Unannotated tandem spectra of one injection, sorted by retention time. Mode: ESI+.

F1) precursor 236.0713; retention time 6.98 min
{"ms2": {"56.965": 100, "231.996": 42, "73.991": 19, "236.071": 17, "231.885": 5}}

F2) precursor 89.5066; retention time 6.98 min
{"ms2": {"56.965": 100, "55.935": 40, "72.937": 26, "72.117": 4, "80.762": 3, "62.253": 3, "76.515": 3}}

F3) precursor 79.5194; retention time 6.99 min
{"ms2": {"56.965": 100, "53.003": 20, "63.998": 5, "55.018": 3, "55.686": 2, "51.405": 2, "54.473": 2, "52.671": 2, "50.048": 2, "50.178": 1}}

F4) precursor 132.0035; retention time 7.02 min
{"ms2": {"97.008": 100, "122.019": 54, "55.935": 42, "99.003": 32, "90.948": 32, "72.937": 29, "86.096": 27, "71.929": 21, "88.021": 11, "62.929": 9, "56.965": 8, "90.903": 8, "57.935": 5, "87.051": 5, "80.992": 5, "70.051": 5, "65.887": 4, "57.070": 4}}

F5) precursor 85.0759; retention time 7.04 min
{"ms2": {"56.965": 100, "71.952": 15, "53.003": 6, "68.016": 4, "56.050": 4}}

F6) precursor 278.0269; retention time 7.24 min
{"ms2": {"56.965": 100, "250.006": 54, "231.995": 42, "236.071": 14, "255.012": 9, "73.991": 9, "273.022": 5, "232.998": 4, "149.024": 3, "91.924": 3, "176.024": 3, "85.077": 2, "74.976": 2}}

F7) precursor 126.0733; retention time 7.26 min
{"ms2": {"56.965": 100, "84.960": 67, "102.970": 28, "120.981": 14, "93.037": 12, "71.952": 10}}

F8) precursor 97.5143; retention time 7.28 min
{"ms2": {"56.965": 100, "55.935": 17, "72.937": 15, "90.948": 6, "80.037": 1}}

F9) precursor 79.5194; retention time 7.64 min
{"ms2": {"56.965": 100, "53.003": 30, "63.998": 16, "75.151": 5, "55.621": 4, "55.018": 4, "68.839": 3, "56.851": 3, "56.015": 3, "52.296": 3}}

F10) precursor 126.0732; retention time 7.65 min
{"ms2": {"56.965": 100, "84.960": 67, "102.970": 23, "120.981": 14, "71.952": 12, "93.037": 8, "55.055": 1}}

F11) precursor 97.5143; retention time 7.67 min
{"ms2": {"56.965": 100, "55.935": 23, "72.937": 14, "90.948": 6, "67.890": 1, "52.021": 1}}

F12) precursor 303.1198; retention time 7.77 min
{"ms2": {"303.120": 100, "56.965": 21, "90.977": 12, "91.922": 4, "230.163": 3, "108.920": 3, "52.902": 2, "65.089": 2}}

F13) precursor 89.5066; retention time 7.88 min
{"ms2": {"56.965": 100, "55.935": 69, "72.937": 53, "72.067": 4}}

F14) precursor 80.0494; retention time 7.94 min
{"ms2": {"56.965": 100, "80.049": 40, "53.003": 33, "63.998": 6, "80.045": 6, "56.939": 4}}

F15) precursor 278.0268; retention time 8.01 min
{"ms2": {"56.965": 100, "231.995": 58, "250.005": 50, "236.072": 17, "255.011": 6, "73.991": 4, "213.983": 3, "152.147": 3, "80.024": 3, "100.019": 2}}

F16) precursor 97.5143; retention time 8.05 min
{"ms2": {"56.965": 100, "55.935": 16, "72.937": 13, "90.948": 5}}

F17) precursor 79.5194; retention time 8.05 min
{"ms2": {"56.965": 100, "53.003": 31, "63.998": 6, "53.899": 4, "75.933": 3, "55.185": 3}}

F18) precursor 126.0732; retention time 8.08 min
{"ms2": {"56.965": 100, "84.960": 73, "102.970": 29, "120.981": 18, "71.952": 11, "93.037": 8, "74.975": 1}}

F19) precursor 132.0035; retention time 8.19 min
{"ms2": {"97.008": 100, "122.019": 65, "72.937": 43, "99.003": 43, "90.948": 27, "55.935": 26, "86.097": 20, "57.935": 9, "56.965": 8, "59.931": 7, "88.021": 7, "62.929": 7, "53.002": 7, "90.903": 6, "71.930": 6, "113.964": 6, "78.997": 5, "101.112": 5, "124.839": 5, "73.017": 4, "74.006": 4}}

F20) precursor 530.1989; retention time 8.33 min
{"ms2": {"56.965": 100, "443.141": 24, "507.183": 11, "484.167": 9, "190.953": 9, "213.969": 7, "195.959": 7, "172.943": 6, "425.130": 6, "444.144": 3, "407.117": 3, "489.174": 3, "508.185": 2, "466.159": 2, "485.171": 2, "74.975": 1, "502.178": 1}}

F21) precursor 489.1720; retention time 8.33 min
{"ms2": {"56.965": 100, "443.141": 23, "190.953": 12, "172.942": 12, "425.128": 8, "484.168": 6, "407.119": 5, "213.969": 5, "466.157": 4, "444.144": 4, "363.183": 2, "195.959": 2, "314.175": 2}}

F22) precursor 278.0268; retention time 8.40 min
{"ms2": {"56.965": 100, "250.006": 50, "231.995": 44, "255.011": 12, "236.073": 12, "73.991": 9, "273.021": 4, "251.007": 3, "91.924": 3, "232.998": 2, "186.847": 2, "251.851": 2, "101.932": 2, "51.023": 2, "70.077": 2}}

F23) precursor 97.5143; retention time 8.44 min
{"ms2": {"56.965": 100, "72.937": 16, "55.935": 15, "90.948": 8, "56.050": 2}}

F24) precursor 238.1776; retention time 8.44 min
{"ms2": {"56.965": 100, "238.179": 74, "231.995": 22, "73.991": 10, "198.187": 7, "99.856": 6, "71.906": 5, "60.047": 5, "105.900": 5}}

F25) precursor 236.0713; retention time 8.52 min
{"ms2": {"56.965": 100, "231.995": 37, "73.991": 7, "236.072": 6, "157.166": 5, "118.144": 4, "225.234": 4, "215.882": 4, "66.981": 4}}

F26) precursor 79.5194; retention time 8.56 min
{"ms2": {"56.965": 100, "53.003": 36, "63.998": 8, "71.390": 4, "76.305": 4, "77.807": 4, "64.887": 4, "55.559": 4}}

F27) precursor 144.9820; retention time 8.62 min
{"ms2": {"62.929": 100, "97.008": 85, "122.019": 75, "121.966": 50, "56.965": 42, "84.960": 29, "88.076": 21, "102.970": 15, "120.981": 5, "99.003": 5, "60.045": 4, "99.080": 4, "78.997": 4, "58.065": 4, "53.003": 4, "71.952": 3, "55.055": 3, "57.070": 3, "99.044": 3, "102.964": 3, "72.044": 2, "120.898": 2}}

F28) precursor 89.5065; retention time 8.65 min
{"ms2": {"56.965": 100, "72.937": 58, "55.935": 57, "57.935": 8}}

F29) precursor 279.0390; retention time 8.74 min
{"ms2": {"56.965": 100, "250.006": 41, "231.995": 34, "279.038": 32, "255.012": 4, "73.991": 4, "252.001": 4, "149.024": 3, "92.053": 3, "148.186": 3, "84.052": 3}}

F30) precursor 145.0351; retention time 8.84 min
{"ms2": {"62.929": 100, "97.008": 75, "122.019": 59, "121.966": 52, "56.965": 31, "88.076": 18, "84.960": 16, "99.080": 5, "60.045": 5, "102.970": 3, "78.997": 3, "53.003": 3, "99.044": 3, "58.065": 3, "71.049": 3, "90.948": 2, "82.920": 2, "91.021": 2, "55.055": 2}}

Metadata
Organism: Homo sapiens
Instrument: Q Exactive
Clinical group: first episode psychosis
Material: plasma
Title: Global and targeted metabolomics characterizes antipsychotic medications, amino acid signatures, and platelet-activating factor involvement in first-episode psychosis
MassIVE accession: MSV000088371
